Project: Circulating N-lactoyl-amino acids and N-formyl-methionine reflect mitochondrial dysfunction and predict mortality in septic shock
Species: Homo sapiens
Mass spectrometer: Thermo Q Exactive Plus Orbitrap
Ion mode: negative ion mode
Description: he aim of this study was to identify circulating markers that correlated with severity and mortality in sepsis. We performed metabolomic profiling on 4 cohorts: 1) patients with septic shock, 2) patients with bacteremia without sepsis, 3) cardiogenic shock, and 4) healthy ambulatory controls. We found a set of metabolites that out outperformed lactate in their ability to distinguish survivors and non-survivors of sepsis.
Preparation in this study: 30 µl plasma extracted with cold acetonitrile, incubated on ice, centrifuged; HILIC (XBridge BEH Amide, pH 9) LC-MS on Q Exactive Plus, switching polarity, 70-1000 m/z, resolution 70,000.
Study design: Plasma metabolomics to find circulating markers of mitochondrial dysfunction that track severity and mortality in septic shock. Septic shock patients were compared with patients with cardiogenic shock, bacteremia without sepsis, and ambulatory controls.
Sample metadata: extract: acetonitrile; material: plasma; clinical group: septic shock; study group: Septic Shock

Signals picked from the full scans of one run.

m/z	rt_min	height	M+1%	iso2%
573.036	4.80	5.4e4	-	-
588.144	4.80	5.1e4	-	-
263.018	4.80	5.0e4	-	-
362.096	4.80	5.0e4	-	-
447.009	4.80	4.8e4	-	-
192.023	4.80	4.4e4	-	-
606.083	4.80	4.0e4	-	-
405.104	4.80	3.9e4	-	-
191.108	4.80	3.9e4	-	-
373.043	4.80	3.1e4	-	-
130.023	4.80	3.0e4	-	-
426.972	4.82	2.6e5	-	-
736.131	4.82	2.2e5	-	-
80.965	4.82	1.7e5	-	-
165.023	4.82	1.0e5	-	-
379.069	4.82	8.6e4	-	-
171.066	4.82	6.4e4	-	-
158.939	4.82	5.5e4	-	-
88.988	4.82	3.8e4	-	-
531.109	4.84	5.4e5	18	-
200.969	4.84	4.1e5	-	-
221.951	4.84	3.5e5	-	-
509.127	4.84	3.1e5	-	-
348.070	4.84	2.9e5	-	-
514.137	4.84	2.8e5	-	-
97.041	4.84	2.5e5	-	-
404.990	4.84	2.4e5	-	-
506.151	4.84	2.4e5	-	-
112.937	4.84	2.3e5	-	-
150.056	4.84	1.9e5	-	-
278.981	4.84	1.6e5	-	-
194.906	4.84	1.4e5	-	-
172.073	4.84	1.3e5	-	-
200.986	4.84	9.1e4	-	-
111.929	4.84	8.2e4	-	-
203.961	4.84	5.5e4	-	-
74.007	4.84	5.2e4	-	-
166.013	4.84	4.1e4	-	-
269.088	4.84	3.3e4	-	-
284.268	4.84	3.2e4	-	-
451.103	4.86	4.8e5	-	-
198.075	4.86	4.6e5	-	-
296.135	4.86	3.8e5	-	-
473.085	4.86	3.6e5	-	-
136.007	4.86	3.0e5	-	-
534.049	4.86	1.7e5	-	-
132.868	4.86	1.3e5	-	-
134.028	4.86	1.1e5	-	-
483.148	4.86	9.4e4	-	-
204.088	4.86	8.0e4	-	-
513.141	4.86	7.9e4	-	-
159.030	4.86	4.3e4	-	-
227.961	4.88	6.5e5	-	-
134.895	4.88	5.3e5	-	-
333.057	4.88	3.1e5	-	-
145.014	4.88	2.8e5	-	-
346.966	4.88	2.8e5	-	-
339.092	4.88	2.8e5	-	-
117.069	4.88	2.6e5	-	-
189.040	4.88	2.2e5	-	-
307.047	4.88	1.9e5	-	-
136.892	4.88	1.6e5	-	-
368.948	4.88	1.4e5	-	-
291.109	4.88	1.3e5	-	-
104.036	4.88	1.2e5	-	-
84.046	4.88	9.7e4	-	-
156.064	4.88	8.7e4	-	-
228.960	4.88	7.6e4	-	-
620.081	4.88	6.7e4	-	-
292.034	4.88	6.3e4	-	-
122.024	4.88	5.8e4	-	-
299.968	4.88	5.3e4	-	-
343.995	4.88	5.0e4	-	-
123.056	4.88	4.3e4	-	-
136.991	4.88	3.2e4	-	-
329.029	4.90	8.8e5	8	-
249.022	4.90	5.9e5	-	-
281.067	4.90	5.8e5	-	-
275.032	4.90	5.4e5	-	-
194.057	4.90	4.9e5	-	-
326.109	4.90	3.9e5	-	-
319.072	4.90	3.4e5	-	-
210.038	4.90	3.2e5	-	-
476.025	4.90	2.8e5	-	-
257.078	4.90	2.6e5	-	-
418.001	4.90	2.6e5	-	-
286.978	4.90	1.7e5	-	-
150.017	4.90	1.7e5	-	-
116.113	4.90	1.6e5	-	-
273.000	4.90	1.5e5	-	-
279.060	4.90	1.5e5	-	-
310.114	4.90	1.5e5	-	-
164.000	4.90	1.1e5	-	-
185.994	4.90	9.7e4	-	-
150.067	4.90	8.4e4	-	-
349.125	4.90	8.3e4	-	-
480.053	4.90	7.6e4	-	-
116.086	4.90	6.9e4	-	-
292.041	4.90	5.4e4	-	-
135.971	4.90	4.9e4	-	-
135.895	4.90	4.2e4	-	-
206.010	4.92	5.3e5	-	-
79.957	4.92	5.0e5	-	-
124.002	4.92	2.4e5	-	-
285.095	4.92	2.2e5	-	-
181.966	4.92	2.1e5	-	-
338.109	4.92	2.1e5	-	-
192.029	4.92	1.6e5	-	-
357.110	4.92	1.2e5	-	-
288.014	4.92	1.1e5	-	-
208.985	4.92	1.1e5	-	-
174.077	4.92	8.9e4	-	-
345.002	4.92	7.1e4	-	-
302.000	4.92	6.7e4	-	-
353.007	4.92	6.1e4	-	-
411.032	4.92	6.1e4	-	-
351.011	4.92	5.8e4	-	-
124.014	4.92	5.2e4	-	-
141.023	4.92	4.8e4	-	-
238.056	4.92	3.2e4	-	-
156.053	4.94	2.8e5	-	-
292.140	4.94	2.0e5	-	-
114.936	4.94	1.2e5	-	-
334.081	4.94	8.4e4	-	-
183.963	4.94	7.7e4	-	-
194.026	4.94	5.9e4	-	-
145.050	4.94	5.6e4	-	-
208.935	4.94	4.8e4	-	-
143.915	4.94	3.0e4	-	-
130.051	4.96	1.9e5	-	-
98.949	4.96	1.3e5	-	-
158.119	4.96	1.0e5	-	-
397.116	4.96	8.0e4	-	-
567.317	4.96	7.4e4	-	-
90.010	4.96	6.7e4	-	-
368.020	4.96	5.0e4	-	-
134.036	4.96	3.5e4	-	-
293.069	4.98	5.1e5	-	-
72.993	4.98	4.3e5	-	-
589.271	4.98	2.6e5	-	-
102.056	4.98	1.4e5	-	-
292.072	4.98	1.3e5	-	-
369.121	4.98	1.0e5	-	-
106.041	4.98	9.2e4	-	-
247.093	4.98	8.2e4	-	-
118.969	4.98	7.4e4	-	-
116.934	4.98	6.4e4	-	-
158.989	4.98	4.6e4	-	-
245.043	5.00	3.9e5	-	-
85.030	5.00	3.7e5	-	-
84.951	5.00	3.6e5	-	-
261.029	5.00	3.6e5	-	-
116.972	5.00	2.2e5	-	-
193.017	5.00	2.1e5	-	-
135.040	5.00	1.5e5	-	-
247.040	5.00	9.1e4	-	-
332.129	5.00	9.1e4	-	-
205.072	5.00	5.1e4	-	-
291.103	5.02	6.8e5	-	-
98.025	5.02	4.6e5	-	-
125.024	5.02	3.1e5	-	-
366.117	5.02	3.0e5	-	-
340.125	5.02	2.7e5	-	-
83.014	5.02	2.6e5	-	-
278.062	5.02	2.6e5	-	-
128.072	5.02	2.2e5	-	-
346.145	5.02	1.4e5	-	-
360.066	5.02	1.4e5	-	-
345.016	5.02	1.0e5	-	-
78.986	5.02	9.9e4	-	-
108.030	5.02	9.8e4	-	-
238.994	5.02	5.2e4	-	-
310.091	5.04	6.9e5	-	-
189.040	5.04	4.4e5	-	-
299.136	5.04	3.9e5	-	-
305.023	5.04	3.8e5	-	-
326.146	5.04	3.6e5	-	-
545.245	5.04	3.4e5	-	-
203.067	5.04	3.0e5	-	-
332.166	5.04	2.6e5	-	-
219.046	5.04	2.0e5	-	-
221.062	5.04	1.9e5	-	-
353.156	5.04	1.8e5	-	-
225.054	5.04	1.7e5	-	-
115.003	5.04	1.6e5	-	-
96.009	5.04	1.5e5	-	-
377.146	5.04	1.5e5	-	-
263.012	5.04	1.2e5	-	-
112.040	5.04	1.1e5	-	-
102.064	5.04	1.0e5	-	-
125.005	5.04	9.5e4	-	-
172.098	5.04	9.2e4	-	-
161.009	5.04	7.7e4	-	-
290.099	5.04	6.8e4	-	-
175.072	5.06	7.9e5	-	-
364.161	5.06	6.2e5	28	-
366.151	5.06	5.9e5	-	-
111.020	5.06	4.8e5	-	-
217.048	5.06	4.4e5	-	-
215.043	5.06	3.8e5	-	-
